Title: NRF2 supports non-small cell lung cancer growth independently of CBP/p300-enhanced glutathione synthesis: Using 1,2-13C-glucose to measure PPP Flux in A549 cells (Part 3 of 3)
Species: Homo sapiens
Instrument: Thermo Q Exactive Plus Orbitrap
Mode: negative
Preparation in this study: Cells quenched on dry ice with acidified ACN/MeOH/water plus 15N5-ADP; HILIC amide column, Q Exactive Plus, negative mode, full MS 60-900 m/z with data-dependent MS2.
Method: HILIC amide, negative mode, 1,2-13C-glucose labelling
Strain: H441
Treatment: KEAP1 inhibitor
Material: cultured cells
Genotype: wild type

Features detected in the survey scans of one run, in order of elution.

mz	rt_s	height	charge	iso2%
329.030	284	3.9e6	1	-
209.008	284	1.7e6	-	-
140.986	284	1.3e6	-	-
236.957	284	1.2e6	-	-
281.058	284	6.2e5	-	-
82.953	284	5.3e5	-	-
163.024	284	4.9e5	-	-
123.901	284	3.9e5	-	-
331.002	284	3.2e5	-	-
230.991	284	3.1e5	-	-
127.000	284	3.7e6	-	-
327.992	284	2.7e6	1	26
229.011	284	1.2e6	-	-
197.894	284	1.0e6	-	-
234.028	284	7.7e5	-	-
136.023	284	6.1e5	-	-
165.018	284	4.8e5	-	-
117.009	284	4.2e5	-	-
326.989	284	3.8e5	-	-
400.013	284	3.0e5	-	-
295.035	284	3.0e5	-	-
60.019	284	2.9e5	-	-
115.002	285	4.6e6	-	-
67.342	285	2.7e6	-	-
321.087	285	1.0e6	-	-
233.025	285	7.9e5	-	-
217.083	285	4.9e5	-	-
406.005	285	1.3e6	-	-
67.899	285	4.3e5	-	-
353.077	285	3.7e5	-	-
326.980	285	3.5e5	-	-
256.236	285	3.0e5	-	-
67.565	285	2.5e6	-	-
67.454	285	1.9e6	-	-
407.008	285	1.3e6	1	-
429.058	285	8.6e5	1	-
477.097	285	6.3e5	-	-
67.565	285	6.0e5	-	-
68.011	285	4.8e5	-	-
304.540	285	4.1e6	2	-
